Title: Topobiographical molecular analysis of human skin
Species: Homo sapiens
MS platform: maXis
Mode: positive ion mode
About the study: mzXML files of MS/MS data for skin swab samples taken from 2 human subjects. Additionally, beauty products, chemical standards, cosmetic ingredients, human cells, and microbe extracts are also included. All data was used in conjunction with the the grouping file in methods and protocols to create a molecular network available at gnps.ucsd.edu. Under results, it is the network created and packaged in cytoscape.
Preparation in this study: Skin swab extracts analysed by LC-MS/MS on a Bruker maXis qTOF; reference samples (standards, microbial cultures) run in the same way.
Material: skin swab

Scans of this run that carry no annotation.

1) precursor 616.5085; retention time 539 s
mass=473.314;height=100 | mass=599.450;height=84 | mass=329.157;height=49 | mass=600.454;height=49 | mass=327.253;height=48 | mass=455.292;height=46 | mass=111.044;height=45 | mass=255.195;height=39 | mass=129.055;height=38 | mass=201.112;height=37

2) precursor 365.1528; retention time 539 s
mass=243.100;height=100 | mass=107.089;height=58 | mass=345.080;height=49 | mass=149.025;height=47 | mass=151.102;height=47 | mass=356.207;height=47 | mass=107.967;height=44 | mass=347.203;height=42

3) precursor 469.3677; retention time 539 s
mass=175.015;height=100 | mass=315.170;height=38 | mass=193.027;height=21 | mass=195.138;height=15 | mass=455.330;height=12 | mass=178.126;height=10 | mass=176.023;height=9 | mass=286.088;height=8 | mass=135.121;height=7 | mass=99.047;height=6

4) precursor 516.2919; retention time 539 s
mass=177.091;height=100 | mass=105.034;height=28 | mass=477.311;height=28 | mass=377.197;height=23 | mass=178.094;height=12 | mass=478.314;height=9 | mass=175.014;height=7 | mass=323.144;height=7 | mass=378.199;height=6 | mass=315.182;height=5

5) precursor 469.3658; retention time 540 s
mass=175.015;height=100 | mass=315.172;height=18 | mass=176.020;height=10 | mass=177.129;height=9 | mass=455.330;height=8 | mass=193.026;height=7 | mass=195.135;height=7 | mass=316.177;height=5 | mass=467.386;height=5 | mass=451.371;height=5

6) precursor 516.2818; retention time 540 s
mass=177.091;height=100 | mass=477.310;height=43 | mass=377.194;height=21 | mass=175.015;height=19 | mass=105.033;height=18 | mass=178.094;height=17 | mass=478.314;height=13 | mass=123.044;height=9 | mass=469.343;height=6 | mass=496.330;height=6

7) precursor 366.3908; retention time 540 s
mass=268.295;height=100 | mass=342.040;height=96 | mass=158.962;height=91 | mass=299.198;height=91 | mass=121.105;height=87 | mass=237.965;height=87 | mass=293.285;height=83 | mass=305.063;height=83 | mass=328.199;height=83 | mass=243.102;height=74

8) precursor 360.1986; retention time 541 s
mass=163.075;height=100 | mass=105.034;height=39 | mass=164.079;height=20 | mass=106.037;height=9 | mass=100.134;height=6 | mass=234.125;height=5

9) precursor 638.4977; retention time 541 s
mass=635.488;height=100 | mass=635.992;height=85 | mass=636.493;height=48 | mass=627.474;height=33 | mass=636.995;height=18 | mass=626.974;height=18 | mass=173.154;height=17 | mass=115.112;height=14 | mass=627.981;height=13 | mass=243.179;height=13

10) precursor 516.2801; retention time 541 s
mass=177.091;height=100 | mass=175.015;height=43 | mass=477.310;height=30 | mass=105.034;height=23 | mass=178.093;height=20 | mass=377.196;height=17 | mass=469.338;height=8 | mass=123.043;height=8 | mass=315.172;height=6 | mass=470.345;height=5

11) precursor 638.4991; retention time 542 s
mass=635.491;height=100 | mass=635.992;height=64 | mass=636.493;height=37 | mass=636.998;height=22 | mass=627.475;height=16 | mass=626.973;height=15 | mass=173.153;height=11 | mass=627.984;height=9 | mass=117.091;height=9 | mass=115.111;height=7

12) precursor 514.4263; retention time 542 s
mass=177.090;height=100 | mass=175.015;height=32 | mass=105.035;height=26 | mass=315.172;height=23 | mass=377.197;height=19 | mass=477.313;height=16 | mass=178.093;height=10 | mass=329.183;height=9 | mass=378.199;height=8 | mass=199.055;height=7

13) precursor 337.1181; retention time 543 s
mass=321.302;height=100 | mass=335.185;height=100 | mass=132.005;height=91 | mass=139.912;height=87 | mass=155.085;height=83

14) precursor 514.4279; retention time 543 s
mass=177.091;height=100 | mass=175.015;height=30 | mass=105.034;height=23 | mass=377.197;height=19 | mass=477.309;height=12 | mass=255.119;height=11 | mass=178.093;height=9 | mass=315.175;height=9 | mass=123.043;height=8 | mass=469.341;height=8

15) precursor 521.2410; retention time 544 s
mass=477.311;height=100 | mass=478.312;height=96 | mass=145.120;height=77 | mass=383.256;height=61 | mass=105.033;height=50 | mass=519.363;height=50 | mass=243.099;height=40 | mass=479.309;height=39 | mass=177.092;height=38 | mass=519.418;height=34

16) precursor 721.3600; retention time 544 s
mass=719.396;height=100 | mass=177.091;height=78 | mass=495.210;height=63 | mass=105.034;height=58 | mass=121.102;height=56 | mass=545.352;height=44 | mass=273.187;height=43 | mass=178.094;height=42 | mass=473.133;height=42 | mass=378.201;height=37

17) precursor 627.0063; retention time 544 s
mass=173.154;height=100 | mass=231.197;height=61 | mass=115.111;height=43 | mass=298.739;height=34 | mass=269.720;height=34 | mass=233.173;height=31 | mass=175.134;height=30 | mass=117.091;height=21 | mass=327.761;height=18 | mass=174.159;height=17

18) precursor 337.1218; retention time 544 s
mass=107.963;height=100 | mass=153.123;height=100 | mass=238.143;height=100 | mass=110.101;height=95 | mass=335.222;height=71

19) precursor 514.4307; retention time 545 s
mass=177.091;height=100 | mass=175.016;height=24 | mass=377.192;height=18 | mass=105.034;height=17 | mass=477.313;height=11 | mass=178.095;height=10 | mass=315.175;height=9 | mass=256.126;height=7 | mass=469.345;height=7 | mass=176.018;height=7

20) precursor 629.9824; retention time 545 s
mass=173.153;height=100 | mass=626.976;height=95 | mass=627.481;height=43 | mass=628.482;height=42 | mass=627.981;height=42 | mass=243.171;height=35 | mass=115.111;height=30 | mass=231.193;height=27 | mass=269.719;height=24 | mass=270.217;height=22

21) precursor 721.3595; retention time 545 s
mass=177.090;height=100 | mass=105.033;height=72 | mass=178.089;height=55 | mass=495.210;height=40 | mass=719.407;height=33 | mass=717.367;height=32 | mass=233.174;height=31 | mass=701.477;height=31 | mass=719.532;height=31 | mass=123.040;height=30

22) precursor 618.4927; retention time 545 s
mass=173.153;height=100 | mass=616.477;height=85 | mass=599.455;height=66 | mass=327.252;height=41 | mass=233.174;height=32 | mass=129.056;height=30 | mass=618.484;height=25 | mass=231.195;height=23 | mass=255.199;height=23 | mass=495.288;height=22

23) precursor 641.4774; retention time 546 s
mass=638.469;height=100 | mass=637.968;height=90 | mass=638.969;height=44 | mass=639.473;height=17 | mass=173.154;height=9 | mass=639.975;height=9 | mass=629.453;height=7 | mass=629.955;height=5 | mass=214.153;height=3 | mass=301.220;height=3

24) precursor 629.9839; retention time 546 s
mass=626.977;height=100 | mass=173.154;height=79 | mass=627.479;height=69 | mass=115.112;height=67 | mass=269.718;height=52 | mass=231.195;height=50 | mass=272.198;height=33 | mass=628.472;height=32 | mass=233.175;height=31 | mass=627.976;height=30

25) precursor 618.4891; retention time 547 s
mass=616.478;height=100 | mass=173.153;height=49 | mass=599.454;height=41 | mass=495.293;height=39 | mass=233.176;height=37 | mass=115.112;height=32 | mass=231.195;height=30 | mass=111.042;height=29 | mass=399.183;height=25 | mass=129.055;height=24

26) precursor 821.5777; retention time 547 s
mass=365.138;height=100 | mass=366.142;height=67 | mass=255.232;height=37 | mass=495.310;height=31 | mass=819.557;height=21 | mass=259.956;height=20 | mass=682.944;height=20 | mass=260.928;height=19 | mass=357.770;height=19 | mass=819.673;height=18

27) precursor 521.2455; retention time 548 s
mass=171.138;height=100 | mass=478.314;height=50 | mass=383.258;height=49 | mass=177.089;height=36 | mass=363.173;height=32 | mass=477.309;height=31 | mass=243.100;height=30 | mass=242.188;height=25 | mass=503.423;height=21 | mass=178.094;height=19

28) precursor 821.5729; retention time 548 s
mass=365.137;height=100 | mass=306.081;height=16 | mass=366.138;height=14 | mass=495.302;height=12 | mass=818.380;height=12 | mass=819.408;height=12 | mass=130.064;height=11 | mass=269.877;height=10 | mass=287.034;height=10 | mass=405.848;height=10

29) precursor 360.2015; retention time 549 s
mass=163.076;height=100 | mass=105.033;height=34 | mass=164.082;height=17 | mass=111.042;height=8 | mass=142.160;height=8 | mass=226.949;height=8 | mass=329.144;height=7 | mass=198.191;height=7 | mass=109.031;height=7 | mass=273.919;height=7

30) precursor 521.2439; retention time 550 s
mass=477.311;height=100 | mass=177.092;height=84 | mass=478.313;height=83 | mass=363.170;height=59 | mass=383.256;height=54 | mass=364.169;height=46 | mass=321.170;height=44 | mass=178.102;height=39 | mass=365.137;height=36 | mass=385.807;height=33

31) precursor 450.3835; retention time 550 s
mass=251.044;height=100 | mass=111.048;height=97 | mass=365.132;height=80 | mass=127.147;height=77 | mass=178.091;height=77 | mass=133.084;height=73 | mass=175.006;height=73 | mass=177.098;height=73 | mass=366.135;height=70 | mass=413.292;height=70

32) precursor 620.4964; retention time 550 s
mass=618.289;height=100 | mass=617.296;height=90 | mass=269.720;height=46 | mass=175.131;height=38 | mass=133.090;height=36 | mass=618.457;height=36 | mass=117.090;height=31 | mass=495.296;height=29 | mass=618.417;height=29 | mass=153.057;height=21

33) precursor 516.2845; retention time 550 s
mass=177.092;height=100 | mass=175.016;height=20 | mass=105.033;height=19 | mass=377.197;height=15 | mass=477.308;height=14 | mass=178.096;height=14 | mass=378.199;height=5 | mass=478.317;height=5 | mass=499.236;height=4 | mass=321.167;height=4

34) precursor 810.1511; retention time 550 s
mass=173.150;height=100 | mass=283.263;height=77 | mass=115.113;height=68 | mass=365.133;height=60 | mass=233.179;height=55 | mass=174.163;height=51 | mass=801.592;height=48 | mass=381.108;height=41 | mass=401.214;height=41 | mass=337.103;height=39

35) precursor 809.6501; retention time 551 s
mass=173.154;height=100 | mass=365.135;height=91 | mass=284.262;height=75 | mass=117.091;height=61 | mass=231.196;height=58 | mass=806.482;height=44 | mass=807.618;height=41 | mass=449.357;height=40 | mass=283.265;height=36 | mass=97.068;height=32

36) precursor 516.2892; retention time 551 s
mass=177.091;height=100 | mass=105.033;height=21 | mass=377.196;height=19 | mass=175.015;height=16 | mass=178.096;height=13 | mass=477.310;height=8 | mass=378.205;height=8 | mass=315.177;height=6 | mass=305.132;height=4 | mass=329.184;height=4

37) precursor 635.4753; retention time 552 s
mass=173.153;height=100 | mass=233.178;height=60 | mass=231.196;height=54 | mass=185.134;height=53 | mass=117.091;height=44 | mass=272.198;height=34 | mass=241.202;height=33 | mass=214.156;height=32 | mass=289.237;height=32 | mass=283.264;height=29

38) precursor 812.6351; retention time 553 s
mass=810.116;height=100 | mass=809.613;height=59 | mass=810.615;height=47 | mass=173.156;height=26 | mass=811.115;height=19 | mass=283.261;height=16 | mass=365.141;height=16 | mass=115.109;height=14 | mass=808.271;height=11 | mass=809.491;height=10

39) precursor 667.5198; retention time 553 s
mass=664.509;height=100 | mass=665.013;height=89 | mass=665.516;height=59 | mass=117.091;height=25 | mass=656.499;height=22 | mass=173.152;height=19 | mass=656.001;height=18 | mass=269.721;height=16 | mass=666.012;height=16 | mass=115.112;height=15

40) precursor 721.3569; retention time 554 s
mass=177.091;height=100 | mass=178.095;height=65 | mass=105.033;height=47 | mass=115.111;height=40 | mass=234.178;height=40 | mass=298.872;height=40 | mass=206.143;height=39 | mass=572.361;height=38 | mass=298.746;height=36 | mass=457.369;height=36

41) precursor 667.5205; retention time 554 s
mass=664.510;height=100 | mass=665.010;height=74 | mass=665.512;height=48 | mass=666.015;height=21 | mass=656.497;height=20 | mass=173.153;height=15 | mass=655.994;height=13 | mass=656.995;height=9 | mass=117.090;height=8 | mass=115.113;height=6

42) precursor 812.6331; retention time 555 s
mass=810.114;height=100 | mass=809.614;height=46 | mass=810.620;height=42 | mass=173.154;height=22 | mass=115.110;height=12 | mass=117.092;height=11 | mass=811.122;height=10 | mass=232.200;height=8 | mass=365.134;height=8 | mass=175.132;height=7

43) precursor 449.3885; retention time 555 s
mass=447.358;height=100 | mass=133.084;height=97 | mass=365.142;height=81 | mass=311.289;height=75 | mass=123.046;height=72 | mass=405.320;height=67 | mass=239.147;height=61 | mass=309.286;height=61 | mass=434.365;height=61 | mass=141.161;height=58

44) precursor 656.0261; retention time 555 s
mass=173.153;height=100 | mass=233.173;height=44 | mass=269.720;height=40 | mass=298.740;height=39 | mass=117.092;height=38 | mass=115.111;height=35 | mass=231.195;height=34 | mass=243.174;height=26 | mass=301.219;height=25 | mass=159.133;height=24

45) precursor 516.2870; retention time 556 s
mass=177.091;height=100 | mass=105.034;height=23 | mass=377.196;height=20 | mass=477.308;height=19 | mass=178.094;height=17 | mass=123.047;height=7 | mass=378.208;height=6 | mass=329.211;height=5 | mass=106.041;height=5 | mass=175.013;height=5

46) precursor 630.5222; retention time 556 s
mass=341.269;height=100 | mass=613.469;height=44 | mass=342.273;height=41 | mass=614.475;height=36 | mass=111.043;height=30 | mass=487.324;height=29 | mass=469.318;height=27 | mass=101.060;height=18 | mass=255.195;height=15 | mass=628.485;height=13

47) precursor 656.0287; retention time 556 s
mass=173.154;height=100 | mass=231.196;height=48 | mass=269.718;height=38 | mass=298.741;height=37 | mass=328.261;height=25 | mass=289.235;height=24 | mass=117.091;height=24 | mass=233.175;height=21 | mass=175.132;height=20 | mass=327.759;height=17

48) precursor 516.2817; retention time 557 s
mass=177.092;height=100 | mass=377.195;height=25 | mass=105.034;height=16 | mass=477.308;height=12 | mass=469.342;height=9 | mass=123.043;height=8 | mass=175.016;height=8 | mass=178.095;height=7 | mass=378.198;height=7 | mass=176.020;height=6

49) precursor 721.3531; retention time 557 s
mass=105.033;height=100 | mass=177.088;height=62 | mass=495.199;height=50 | mass=205.081;height=49 | mass=323.294;height=47 | mass=267.225;height=45 | mass=123.044;height=41 | mass=378.195;height=40 | mass=599.270;height=38 | mass=267.157;height=35

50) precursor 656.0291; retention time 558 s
mass=173.153;height=100 | mass=115.111;height=49 | mass=231.196;height=38 | mass=327.763;height=37 | mass=233.176;height=37 | mass=269.718;height=28 | mass=328.263;height=24 | mass=232.199;height=21 | mass=241.199;height=20 | mass=175.132;height=20

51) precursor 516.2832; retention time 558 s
mass=177.091;height=100 | mass=377.196;height=24 | mass=105.034;height=24 | mass=178.094;height=16 | mass=175.016;height=15 | mass=477.307;height=11 | mass=123.044;height=8 | mass=478.315;height=7 | mass=321.170;height=6 | mass=251.052;height=5

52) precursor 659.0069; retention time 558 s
mass=173.154;height=100 | mass=655.997;height=79 | mass=656.496;height=75 | mass=657.003;height=48 | mass=269.719;height=40 | mass=231.195;height=38 | mass=117.090;height=29 | mass=115.112;height=24 | mass=327.760;height=21 | mass=289.236;height=21

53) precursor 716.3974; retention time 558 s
mass=177.091;height=100 | mass=377.198;height=49 | mass=105.033;height=25 | mass=577.300;height=19 | mass=178.092;height=16 | mass=111.045;height=16 | mass=378.194;height=14 | mass=506.244;height=14 | mass=123.044;height=13 | mass=473.131;height=11

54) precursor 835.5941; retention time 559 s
mass=709.410;height=100 | mass=473.129;height=57 | mass=669.968;height=54 | mass=397.786;height=49 | mass=509.295;height=46 | mass=111.042;height=43 | mass=388.028;height=41 | mass=495.285;height=41 | mass=833.616;height=41 | mass=175.135;height=40

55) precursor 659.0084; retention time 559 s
mass=656.501;height=100 | mass=173.154;height=73 | mass=655.996;height=63 | mass=231.194;height=45 | mass=656.998;height=44 | mass=115.112;height=43 | mass=657.504;height=33 | mass=269.722;height=30 | mass=117.091;height=26 | mass=174.157;height=24

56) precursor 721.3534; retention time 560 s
mass=177.092;height=100 | mass=105.035;height=50 | mass=495.211;height=50 | mass=178.095;height=44 | mass=600.287;height=43 | mass=284.258;height=38 | mass=227.198;height=37 | mass=377.200;height=36 | mass=123.041;height=34 | mass=251.045;height=29

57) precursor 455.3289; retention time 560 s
mass=175.015;height=100 | mass=413.187;height=19 | mass=176.018;height=14 | mass=193.028;height=11 | mass=157.002;height=6 | mass=141.128;height=6 | mass=411.366;height=5 | mass=413.234;height=5 | mass=211.209;height=5 | mass=192.139;height=5

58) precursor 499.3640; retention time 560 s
mass=175.016;height=100 | mass=455.326;height=24 | mass=177.090;height=23 | mass=315.173;height=22 | mass=456.321;height=22 | mass=316.178;height=16 | mass=105.033;height=15 | mass=285.288;height=13 | mass=193.028;height=11 | mass=457.337;height=11

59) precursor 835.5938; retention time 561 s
mass=709.409;height=100 | mass=525.351;height=74 | mass=365.143;height=65 | mass=310.280;height=64 | mass=366.133;height=64 | mass=309.285;height=53 | mass=272.189;height=50 | mass=833.371;height=50 | mass=495.291;height=47 | mass=628.073;height=47

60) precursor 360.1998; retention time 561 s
mass=163.075;height=100 | mass=105.033;height=43 | mass=164.077;height=13 | mass=106.037;height=10 | mass=122.969;height=6 | mass=149.023;height=5 | mass=321.105;height=5

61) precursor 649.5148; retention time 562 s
mass=337.104;height=100 | mass=407.312;height=42 | mass=175.132;height=38 | mass=646.529;height=34 | mass=461.759;height=31 | mass=186.124;height=29 | mass=647.482;height=29 | mass=203.165;height=28 | mass=135.114;height=27 | mass=280.273;height=27

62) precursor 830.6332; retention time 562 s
mass=341.267;height=100 | mass=365.139;height=96 | mass=828.658;height=82 | mass=441.298;height=58 | mass=541.369;height=58 | mass=198.116;height=56 | mass=342.356;height=56 | mass=709.429;height=53 | mass=826.100;height=53 | mass=423.049;height=51

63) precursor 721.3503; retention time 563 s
mass=105.033;height=100 | mass=177.092;height=77 | mass=495.208;height=36 | mass=178.094;height=34 | mass=378.199;height=34 | mass=379.200;height=29 | mass=188.148;height=25 | mass=159.120;height=24 | mass=263.110;height=23 | mass=533.338;height=23

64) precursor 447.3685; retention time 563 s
mass=149.023;height=100 | mass=167.034;height=47 | mass=150.026;height=11 | mass=309.279;height=9 | mass=365.136;height=8 | mass=168.035;height=7 | mass=145.123;height=5 | mass=310.278;height=4 | mass=141.164;height=4 | mass=121.029;height=4

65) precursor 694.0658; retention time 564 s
mass=117.092;height=100 | mass=115.109;height=74 | mass=691.513;height=73 | mass=173.151;height=69 | mass=453.318;height=69 | mass=692.520;height=61 | mass=233.179;height=59 | mass=522.223;height=59 | mass=685.016;height=57 | mass=251.192;height=51

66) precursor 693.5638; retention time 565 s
mass=685.021;height=100 | mass=117.091;height=84 | mass=685.521;height=72 | mass=173.153;height=65 | mass=686.029;height=51 | mass=231.194;height=36 | mass=269.720;height=36 | mass=301.217;height=29 | mass=289.232;height=29 | mass=298.736;height=29

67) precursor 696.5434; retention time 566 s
mass=693.531;height=100 | mass=694.032;height=90 | mass=694.531;height=31 | mass=685.018;height=16 | mass=173.154;height=15 | mass=473.131;height=13 | mass=685.526;height=12 | mass=686.022;height=12 | mass=115.110;height=11 | mass=117.091;height=9

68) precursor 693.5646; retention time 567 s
mass=173.154;height=100 | mass=117.090;height=79 | mass=685.021;height=66 | mass=685.521;height=59 | mass=175.131;height=34 | mass=115.111;height=31 | mass=686.520;height=29 | mass=686.015;height=29 | mass=231.198;height=25 | mass=233.173;height=22

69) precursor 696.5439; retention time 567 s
mass=693.530;height=100 | mass=694.033;height=63 | mass=694.533;height=38 | mass=695.037;height=21 | mass=173.154;height=12 | mass=685.015;height=10 | mass=117.091;height=8 | mass=685.512;height=6 | mass=233.173;height=5 | mass=115.077;height=5

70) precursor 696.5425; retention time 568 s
mass=693.531;height=100 | mass=694.034;height=80 | mass=694.533;height=28 | mass=695.033;height=14 | mass=173.153;height=12 | mass=685.518;height=5 | mass=115.111;height=5 | mass=685.020;height=4 | mass=686.019;height=3 | mass=298.741;height=3

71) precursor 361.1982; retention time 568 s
mass=163.076;height=100 | mass=105.035;height=40 | mass=164.077;height=17 | mass=106.036;height=9 | mass=95.053;height=7 | mass=162.990;height=7 | mass=323.241;height=7 | mass=129.985;height=6 | mass=125.937;height=6 | mass=126.965;height=6

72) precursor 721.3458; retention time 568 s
mass=599.282;height=100 | mass=399.186;height=76 | mass=283.262;height=59 | mass=719.622;height=52 | mass=299.945;height=48 | mass=177.093;height=44 | mass=178.096;height=44 | mass=378.198;height=44 | mass=424.332;height=44 | mass=227.205;height=43

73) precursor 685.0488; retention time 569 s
mass=173.155;height=100 | mass=231.196;height=48 | mass=115.112;height=38 | mass=269.716;height=38 | mass=270.220;height=32 | mass=327.760;height=32 | mass=233.175;height=26 | mass=298.738;height=26 | mass=365.786;height=24 | mass=414.825;height=22

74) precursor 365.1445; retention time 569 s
mass=243.098;height=100 | mass=179.118;height=58 | mass=151.093;height=56 | mass=287.270;height=51 | mass=289.200;height=51 | mass=195.853;height=49 | mass=227.100;height=49 | mass=334.904;height=49

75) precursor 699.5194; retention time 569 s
mass=696.511;height=100 | mass=696.009;height=62 | mass=697.014;height=56 | mass=697.516;height=14 | mass=173.152;height=6 | mass=698.016;height=6 | mass=115.112;height=5 | mass=687.498;height=3 | mass=688.497;height=2 | mass=688.005;height=2

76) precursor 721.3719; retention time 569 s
mass=177.092;height=100 | mass=105.034;height=76 | mass=473.130;height=56 | mass=283.262;height=48 | mass=233.171;height=38 | mass=151.152;height=31 | mass=302.903;height=28 | mass=386.884;height=28 | mass=443.846;height=28 | mass=447.352;height=28

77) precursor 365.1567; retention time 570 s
mass=243.101;height=100 | mass=217.080;height=79 | mass=123.941;height=62 | mass=182.889;height=62 | mass=129.980;height=56 | mass=151.094;height=56 | mass=158.967;height=56 | mass=165.083;height=56 | mass=347.200;height=56

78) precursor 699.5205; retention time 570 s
mass=696.511;height=100 | mass=696.009;height=58 | mass=697.014;height=47 | mass=697.512;height=17 | mass=173.155;height=6 | mass=698.012;height=6 | mass=688.005;height=4 | mass=115.112;height=3 | mass=687.495;height=3 | mass=231.193;height=3

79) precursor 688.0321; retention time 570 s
mass=685.517;height=100 | mass=685.019;height=84 | mass=231.197;height=55 | mass=173.153;height=53 | mass=117.090;height=49 | mass=233.174;height=47 | mass=298.740;height=43 | mass=686.019;height=41 | mass=115.111;height=38 | mass=685.388;height=32

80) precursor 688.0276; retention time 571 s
mass=685.017;height=100 | mass=173.153;height=76 | mass=685.518;height=76 | mass=231.194;height=56 | mass=686.023;height=42 | mass=115.110;height=39 | mass=233.175;height=33 | mass=686.517;height=29 | mass=685.394;height=26 | mass=356.786;height=26

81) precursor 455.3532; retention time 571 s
mass=175.016;height=100 | mass=315.175;height=19 | mass=316.181;height=10 | mass=176.019;height=8 | mass=452.519;height=6 | mass=313.191;height=6 | mass=177.016;height=6 | mass=193.022;height=5 | mass=320.188;height=5 | mass=413.182;height=5

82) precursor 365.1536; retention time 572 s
mass=141.164;height=100 | mass=107.963;height=78 | mass=165.081;height=73 | mass=106.037;height=62 | mass=149.023;height=59 | mass=150.029;height=59 | mass=121.030;height=54 | mass=347.307;height=54 | mass=243.097;height=51 | mass=244.099;height=46

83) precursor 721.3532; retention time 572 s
mass=177.090;height=100 | mass=105.033;height=81 | mass=283.266;height=57 | mass=378.198;height=54 | mass=307.258;height=40 | mass=473.128;height=40 | mass=106.037;height=35 | mass=683.586;height=33 | mass=705.497;height=31 | mass=284.265;height=30

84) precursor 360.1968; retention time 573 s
mass=163.076;height=100 | mass=105.033;height=27 | mass=164.081;height=13 | mass=138.975;height=5 | mass=106.039;height=5 | mass=305.212;height=5

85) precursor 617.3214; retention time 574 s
mass=201.111;height=100 | mass=377.197;height=74 | mass=473.304;height=66 | mass=378.207;height=57 | mass=599.459;height=54 | mass=429.811;height=46 | mass=379.199;height=41 | mass=601.329;height=41 | mass=327.250;height=39 | mass=412.322;height=39

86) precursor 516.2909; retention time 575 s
mass=177.092;height=100 | mass=105.033;height=28 | mass=377.197;height=18 | mass=178.094;height=13 | mass=477.310;height=7 | mass=123.043;height=6 | mass=175.016;height=6 | mass=478.313;height=6 | mass=378.198;height=3 | mass=170.042;height=3

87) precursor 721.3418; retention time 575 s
mass=177.091;height=100 | mass=283.265;height=72 | mass=105.034;height=58 | mass=173.152;height=57 | mass=495.233;height=41 | mass=719.520;height=39 | mass=178.093;height=38 | mass=327.073;height=38 | mass=495.203;height=37 | mass=474.139;height=32

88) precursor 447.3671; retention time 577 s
mass=149.023;height=100 | mass=150.026;height=20 | mass=107.965;height=11 | mass=121.026;height=11 | mass=310.281;height=10 | mass=309.280;height=9 | mass=127.149;height=7 | mass=251.051;height=7 | mass=373.209;height=7 | mass=289.180;height=7

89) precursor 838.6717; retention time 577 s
mass=835.547;height=100 | mass=836.561;height=73 | mass=175.133;height=54 | mass=231.192;height=52 | mass=233.172;height=51 | mass=227.203;height=43 | mass=173.155;height=35 | mass=184.112;height=28 | mass=577.356;height=27 | mass=99.080;height=25

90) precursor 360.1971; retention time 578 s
mass=163.075;height=100 | mass=105.033;height=22 | mass=164.078;height=16 | mass=107.964;height=12 | mass=106.035;height=11 | mass=117.067;height=7 | mass=158.972;height=7 | mass=205.085;height=6 | mass=321.110;height=6 | mass=142.991;height=6

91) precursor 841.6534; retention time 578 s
mass=838.637;height=100 | mass=839.641;height=69 | mass=839.135;height=56 | mass=173.155;height=31 | mass=840.141;height=22 | mass=115.111;height=20 | mass=227.205;height=18 | mass=231.200;height=18 | mass=341.265;height=14 | mass=117.089;height=12

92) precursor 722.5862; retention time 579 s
mass=283.264;height=100 | mass=714.046;height=92 | mass=177.090;height=89 | mass=173.154;height=76 | mass=599.283;height=75 | mass=720.640;height=75 | mass=115.112;height=67 | mass=117.091;height=63 | mass=345.131;height=53 | mass=495.206;height=47

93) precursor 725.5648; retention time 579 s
mass=723.054;height=100 | mass=722.324;height=96 | mass=722.553;height=63 | mass=723.326;height=50 | mass=723.558;height=45 | mass=721.317;height=31 | mass=724.055;height=29 | mass=173.153;height=17 | mass=115.112;height=12 | mass=337.108;height=10

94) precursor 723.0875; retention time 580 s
mass=721.320;height=100 | mass=115.110;height=5 | mass=173.155;height=5 | mass=117.091;height=4 | mass=714.545;height=4 | mass=177.094;height=4 | mass=175.135;height=3 | mass=714.042;height=3 | mass=231.193;height=3 | mass=345.124;height=3

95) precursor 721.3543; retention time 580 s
mass=173.153;height=100 | mass=231.195;height=88 | mass=177.090;height=52 | mass=115.112;height=51 | mass=233.176;height=44 | mass=269.717;height=43 | mass=298.739;height=34 | mass=289.238;height=30 | mass=105.034;height=29 | mass=299.247;height=25

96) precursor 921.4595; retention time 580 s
mass=789.993;height=100 | mass=677.975;height=94 | mass=565.963;height=64 | mass=177.091;height=47 | mass=453.952;height=42 | mass=321.929;height=31 | mass=657.969;height=28 | mass=105.033;height=26 | mass=238.958;height=25 | mass=433.940;height=23

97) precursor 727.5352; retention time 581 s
mass=725.032;height=100 | mass=725.531;height=70 | mass=726.032;height=39 | mass=723.557;height=12 | mass=724.563;height=11 | mass=173.153;height=10 | mass=337.103;height=8 | mass=724.050;height=7 | mass=115.114;height=4 | mass=429.274;height=4

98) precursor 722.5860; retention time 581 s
mass=173.153;height=100 | mass=714.537;height=76 | mass=115.112;height=51 | mass=714.035;height=48 | mass=233.173;height=39 | mass=117.091;height=38 | mass=720.635;height=36 | mass=283.265;height=35 | mass=177.092;height=29 | mass=715.045;height=28

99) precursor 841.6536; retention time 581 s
mass=839.137;height=100 | mass=838.635;height=74 | mass=839.638;height=45 | mass=173.153;height=36 | mass=840.139;height=32 | mass=115.114;height=12 | mass=327.756;height=12 | mass=117.090;height=10 | mass=830.617;height=10 | mass=838.826;height=9

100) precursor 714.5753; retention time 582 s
mass=377.195;height=100 | mass=177.091;height=95 | mass=173.152;height=34 | mass=378.200;height=30 | mass=117.090;height=23 | mass=115.110;height=20 | mass=231.192;height=18 | mass=175.133;height=17 | mass=577.294;height=16 | mass=289.235;height=16

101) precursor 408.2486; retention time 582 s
mass=251.047;height=100 | mass=252.050;height=11 | mass=233.036;height=11 | mass=363.299;height=10 | mass=149.023;height=10 | mass=168.065;height=8 | mass=127.147;height=8 | mass=150.028;height=8 | mass=177.090;height=7 | mass=261.188;height=7

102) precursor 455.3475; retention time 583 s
mass=175.016;height=100 | mass=413.188;height=20 | mass=176.019;height=18 | mass=115.076;height=7 | mass=414.184;height=7 | mass=177.094;height=6 | mass=193.026;height=6 | mass=265.097;height=5 | mass=220.104;height=5 | mass=369.809;height=5

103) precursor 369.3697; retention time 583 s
mass=367.148;height=100 | mass=161.135;height=82 | mass=135.119;height=77 | mass=187.148;height=77 | mass=247.242;height=71 | mass=284.822;height=71 | mass=167.035;height=65 | mass=147.115;height=62 | mass=227.120;height=62 | mass=163.150;height=59

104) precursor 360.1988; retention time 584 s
mass=163.075;height=100 | mass=105.034;height=24 | mass=164.078;height=12 | mass=117.959;height=4 | mass=343.166;height=4 | mass=274.205;height=3 | mass=226.953;height=3 | mass=357.278;height=3 | mass=106.035;height=3 | mass=289.281;height=3

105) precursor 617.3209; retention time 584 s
mass=377.194;height=100 | mass=378.190;height=49 | mass=327.254;height=48 | mass=201.113;height=46 | mass=255.195;height=44 | mass=105.034;height=37 | mass=473.313;height=37 | mass=615.579;height=37 | mass=177.094;height=36 | mass=111.041;height=35

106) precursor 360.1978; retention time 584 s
mass=163.075;height=100 | mass=105.033;height=31 | mass=164.079;height=11 | mass=165.083;height=9 | mass=107.966;height=5 | mass=162.934;height=4 | mass=106.037;height=4 | mass=223.034;height=4 | mass=107.117;height=3 | mass=301.214;height=3

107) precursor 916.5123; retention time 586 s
mass=377.194;height=100 | mass=177.090;height=90 | mass=105.033;height=80 | mass=247.933;height=26 | mass=578.306;height=26 | mass=789.999;height=24 | mass=577.300;height=23 | mass=677.976;height=22 | mass=913.482;height=22 | mass=111.044;height=21

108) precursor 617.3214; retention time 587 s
mass=310.289;height=100 | mass=377.193;height=85 | mass=255.202;height=79 | mass=614.471;height=77 | mass=115.118;height=69 | mass=215.087;height=67 | mass=602.323;height=67 | mass=615.588;height=64 | mass=116.082;height=62 | mass=245.174;height=62

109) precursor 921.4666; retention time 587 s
mass=311.300;height=100 | mass=378.203;height=82 | mass=789.985;height=69 | mass=917.467;height=65 | mass=727.510;height=61 | mass=377.197;height=59 | mass=918.866;height=51 | mass=284.258;height=43 | mass=462.965;height=43 | mass=177.089;height=41

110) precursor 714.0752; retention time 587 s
mass=377.194;height=100 | mass=177.091;height=86 | mass=173.153;height=37 | mass=298.745;height=27 | mass=231.194;height=22 | mass=711.512;height=22 | mass=330.238;height=19 | mass=174.161;height=17 | mass=712.486;height=16 | mass=111.043;height=15

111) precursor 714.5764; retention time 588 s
mass=377.193;height=100 | mass=173.153;height=65 | mass=177.091;height=64 | mass=105.033;height=61 | mass=711.005;height=47 | mass=327.757;height=38 | mass=231.196;height=37 | mass=255.155;height=33 | mass=521.208;height=28 | mass=101.057;height=27

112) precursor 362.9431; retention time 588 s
mass=163.075;height=100 | mass=164.077;height=96 | mass=158.963;height=28 | mass=226.950;height=25 | mass=107.965;height=20 | mass=184.971;height=20 | mass=208.930;height=17 | mass=243.102;height=17 | mass=105.035;height=16 | mass=151.107;height=16

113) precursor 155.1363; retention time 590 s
mass=112.088;height=100 | mass=97.058;height=38 | mass=138.121;height=38 | mass=97.076;height=33 | mass=153.133;height=32

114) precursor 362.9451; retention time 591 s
mass=226.952;height=100 | mass=163.075;height=62 | mass=360.363;height=17 | mass=247.136;height=16 | mass=164.077;height=15 | mass=223.896;height=15 | mass=227.966;height=15 | mass=147.066;height=14 | mass=194.955;height=14 | mass=192.945;height=13

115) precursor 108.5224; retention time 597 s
mass=99.015;height=100 | mass=89.008;height=51 | mass=98.013;height=47

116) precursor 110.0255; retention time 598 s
mass=99.014;height=100 | mass=100.013;height=27 | mass=90.005;height=19 | mass=101.013;height=17 | mass=88.881;height=16 | mass=91.007;height=15 | mass=98.017;height=15 | mass=89.008;height=14 | mass=90.905;height=12 | mass=92.946;height=12
